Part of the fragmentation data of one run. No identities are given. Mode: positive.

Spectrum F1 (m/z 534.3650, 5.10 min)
strong (>30%): 137.0731 534.3661
medium (5-30%): 138.0769 147.0546 266.1141 308.1284 420.2815 421.2801
weak (<5%): 175.1263 189.1717 249.0902 263.0963 290.1058 290.1210 393.2896 419.7074 438.3096 456.8063 475.8127 476.8928 487.3900 504.7276

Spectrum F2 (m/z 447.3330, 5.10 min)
strong (>30%): 91.0577 93.0740 105.0730 107.0890 119.0897 131.0897 133.1073 143.0898 145.1064 147.1224 157.1063 159.1244 171.1232 185.1380
medium (5-30%): 79.0548 95.0913 121.1053 169.1107 183.1234 223.1547 237.1692 239.1836

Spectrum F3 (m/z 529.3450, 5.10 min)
strong (>30%): 457.2964 529.3453
medium (5-30%): 203.0622 260.0128 476.8125
weak (<5%): 143.0352 158.9588 196.0758 200.8811 225.1707 246.1256 282.1755 295.2407 299.1528 304.1199 305.9341 320.2421 325.0874 336.2023 345.9834 358.8026 450.2303

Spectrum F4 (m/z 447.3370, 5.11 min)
strong (>30%): 119.0901 131.0900 133.1048 143.0885 145.1042 159.1235 169.1080 171.1240 183.1202 197.1358
medium (5-30%): 121.1055 129.0719 155.0919 157.1060 173.1376 181.1076 185.1385 199.1527 209.1397 251.1868 347.8288 447.3354

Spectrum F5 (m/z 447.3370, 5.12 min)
strong (>30%): 79.0582 91.0580 93.0734 105.0739 107.0914 117.0728 119.0896 121.1077 129.0728 131.0907 133.1066 145.1064 147.1234 155.0897 157.1082 159.1219 171.1234 183.1221 185.1375 195.1226 197.1377 199.1548

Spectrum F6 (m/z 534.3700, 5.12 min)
strong (>30%): 137.0748 534.3674
medium (5-30%): 155.0855 266.1238 290.1143 377.2159 392.2780 420.2813 420.7576 458.8269 476.8036
weak (<5%): 138.0863 195.1792 250.1842 259.1630 384.2618 420.2613 454.3340 460.7105 475.8115 516.3481 523.9919

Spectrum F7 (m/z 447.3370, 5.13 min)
strong (>30%): 105.0737 131.0905 133.1088 143.0905 145.1078 146.1092 147.1248 155.0921 157.1103 159.1223 169.1079 171.1210 185.1375 197.1394 199.1517 209.1386 213.1719 223.1557 347.8271
medium (5-30%): 117.0742 181.1096 194.1171

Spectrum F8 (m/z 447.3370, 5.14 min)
strong (>30%): 91.0572 93.0733 105.0739 107.0904 119.0891 121.1054 131.0901 133.1071 143.0897 145.1058 157.1098 159.1220 171.1240 183.1245
medium (5-30%): 79.0598 81.0733 129.0715 147.1234 173.1406 185.1400 197.1387 225.1636

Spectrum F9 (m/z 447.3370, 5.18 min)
strong (>30%): 91.0577 93.0736 95.0909 105.0754 119.0899 131.0921 143.0907 145.1060 147.1228 155.0890 159.1231 183.1193 185.1366 197.1366 211.1559
medium (5-30%): 81.0750 107.0856 169.1074 173.1383 195.1209 199.1535 209.1396

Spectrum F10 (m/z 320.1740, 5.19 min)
strong (>30%): 170.1023 171.1089
medium (5-30%): 77.0427 79.0577 91.0586 103.0589 105.0729 156.0850 157.0946 168.0860 172.1160 182.1017 183.1089 184.1194 228.1079 259.1396 274.1655
weak (<5%): 107.0533 129.0727 131.0589 167.0609 210.0996

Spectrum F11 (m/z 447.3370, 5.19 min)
strong (>30%): 79.0591 91.0589 93.0721 95.0887 105.0756 107.0882 117.0741 119.0904 121.1047 131.0908 133.1068 143.0894 145.1081 147.1190 159.1196 169.1054 183.1240 195.1237 197.1377 211.1566 223.1545 347.8292

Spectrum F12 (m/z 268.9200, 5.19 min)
strong (>30%): 67.0550 79.0578 81.0730 81.1095 84.0876 85.0670 93.0761 103.0548 105.0765 107.0568 146.0773 169.1025 193.8840 198.9310 198.9440 223.1622 227.1178 254.8891

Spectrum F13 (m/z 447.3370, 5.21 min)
strong (>30%): 91.0572 93.0727 105.0744 119.0914 131.0882 143.0921 145.1071 157.1087 159.1239 169.1062
medium (5-30%): 95.0912 107.0921 117.0759 121.1085 133.1077 147.1203 171.1262 185.1346 197.1374 199.1559 209.1374 237.1728

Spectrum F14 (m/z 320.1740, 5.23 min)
strong (>30%): 156.0862 170.1024 171.1095 172.1156
medium (5-30%): 77.0424 91.0585 103.0577 107.0539 128.0655 131.0514 157.0932 182.1011 183.1126 184.1167 214.0915 228.1128 258.1354
weak (<5%): 129.0728 155.0862 167.0789 274.1718 320.1760

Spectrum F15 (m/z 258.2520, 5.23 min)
strong (>30%): 71.0863 72.0482 230.2522
medium (5-30%): 86.0629 100.9644 107.0514 118.9281 120.9540 125.0753 134.9508 146.0797 148.0704 154.0831 169.1055 180.9289 198.9384 205.9308 212.2372 240.2425 241.2477 243.1265 258.2501

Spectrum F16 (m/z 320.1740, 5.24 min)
strong (>30%): 170.1023 171.1090
medium (5-30%): 91.0593 103.0585 107.0524 156.0876 157.0940 172.1160 182.1015 183.1118 184.1181 228.1094 274.1689 320.1760
weak (<5%): 77.0447 79.0570 129.0604 167.0792 168.0854 173.1202 185.1228 210.0946

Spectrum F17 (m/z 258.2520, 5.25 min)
strong (>30%): 212.2438 230.2530 240.2386
medium (5-30%): 136.9341 142.9053 146.0842 160.9139 161.9324 167.0743 203.9187 206.1224 231.2595 241.2433 243.1019

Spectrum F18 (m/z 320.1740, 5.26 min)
strong (>30%): 170.1028 171.1102 172.1163
medium (5-30%): 77.0418 79.0586 91.0586 103.0595 105.0734 107.0530 128.0691 129.0750 156.0870 157.0936 168.0819 182.1019 183.1028 184.1189 185.1270 228.1089 258.1348 274.1709 280.9539

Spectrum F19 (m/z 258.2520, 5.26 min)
strong (>30%): 71.0886 72.0472 212.2473 230.2574 240.2432
medium (5-30%): 85.1058 86.0597 198.9360 200.9327 213.1597 231.2471
weak (<5%): 69.0742 86.1119 90.0599 122.0208 138.9537 157.1134 161.9299 178.0868 180.9284 231.2577 231.2665

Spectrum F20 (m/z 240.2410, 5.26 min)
strong (>30%): 126.0056 127.0138 128.0182 140.0214 154.0376 168.0522
medium (5-30%): 83.0906 91.0589 98.0101 99.0241 100.0288 105.0727 112.0254 120.0797 141.0257 210.1019
weak (<5%): 79.0590 127.0388 136.0971 139.0511 140.0531 182.0702

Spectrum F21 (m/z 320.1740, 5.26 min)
strong (>30%): 157.0946 170.1018 171.1070 172.1165 228.1053
medium (5-30%): 79.0544 91.0565 103.0617 105.0755 107.0565 128.0674 131.0597 156.0860 166.8378 169.0878 182.0997 184.1172 185.1423 196.1236 259.1383 274.1638 320.1698

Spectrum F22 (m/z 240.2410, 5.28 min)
strong (>30%): 126.0056 127.0134 140.0215
medium (5-30%): 83.0889 98.0100 99.0170 100.0260 112.0251 126.0428 128.0192 154.0363 168.0537 210.1004
weak (<5%): 82.0698 84.9698 84.9750 84.9801 120.0874 124.0281 138.0042 141.0267 153.0785

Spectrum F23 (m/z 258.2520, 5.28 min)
strong (>30%): 72.0479 230.2564 240.2381
medium (5-30%): 73.0440 83.0884 85.1049 136.0838 136.9162 189.0930 212.2461 231.2593 241.2414
weak (<5%): 71.0889 86.0684 93.0775 116.0621 131.0910 142.1175 199.0417 218.9400 232.1342 245.1257

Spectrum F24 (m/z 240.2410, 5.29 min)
strong (>30%): 126.0057 127.0132 140.0215
medium (5-30%): 83.0876 98.0101 99.0161 100.0236 112.0251 128.0202 141.0258 154.0365 168.0548 210.1020
weak (<5%): 79.0584 84.9778 93.0714 97.0130 106.0701 124.0252 125.0363 126.0416 169.0550

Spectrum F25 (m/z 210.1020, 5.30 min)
strong (>30%): 126.0068 127.0092 140.0194
medium (5-30%): 72.0499 78.0035 78.9871 80.9877 85.9837 96.9652 98.0124 99.0169 102.0440 112.0266 128.0213 129.0079 129.0742 150.0715 153.0752 165.0721 168.0752 184.0565
weak (<5%): 120.0891

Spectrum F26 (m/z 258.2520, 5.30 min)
strong (>30%): 72.0478 230.2535
medium (5-30%): 85.1060 86.0672 112.0794 118.9241 119.0199 123.1032 160.9278 198.9354 212.2365 212.2541 213.2500 240.2336 240.2497 241.2471
weak (<5%): 57.0742 83.0872 112.0551 184.9178 231.2605 255.8477

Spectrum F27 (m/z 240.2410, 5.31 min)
strong (>30%): 126.0063 127.0131 140.0220 154.0376
medium (5-30%): 83.0889 98.0105 99.0204 100.0263 112.0266 126.0432 128.0199 141.0258 168.0545 210.1004
weak (<5%): 77.0433 84.9776 106.0687 114.0096 125.0417 138.0404 148.1177 166.0333

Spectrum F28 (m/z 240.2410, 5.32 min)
strong (>30%): 126.0060 127.0134 140.0223 168.0540
medium (5-30%): 83.0906 84.9795 98.0109 99.0148 100.0247 106.0688 112.0257 126.0394 128.0212 141.0258 152.0233 154.0389 155.0402 210.1022
weak (<5%): 79.0608 82.0675 93.0596 138.0052

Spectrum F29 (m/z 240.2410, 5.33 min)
strong (>30%): 126.0062 127.0146 140.0220
medium (5-30%): 83.0895 98.0104 100.0218 112.0252 128.0199 141.0251 154.0378 155.0404 168.0526 210.1020
weak (<5%): 68.0534 80.0559 84.9775 99.0126 99.0256 120.0854 124.0271 125.0319 211.1054

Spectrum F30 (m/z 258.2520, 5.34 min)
strong (>30%): 212.2435 230.2546 240.2413
medium (5-30%): 118.9251 143.0861 159.1096 171.0869 172.1178 173.0827 188.1108 204.1463 233.1405 248.7328
weak (<5%): 114.0934 119.0883 146.0943 155.0511 157.0923 180.0249 182.9095 184.1193 231.2577
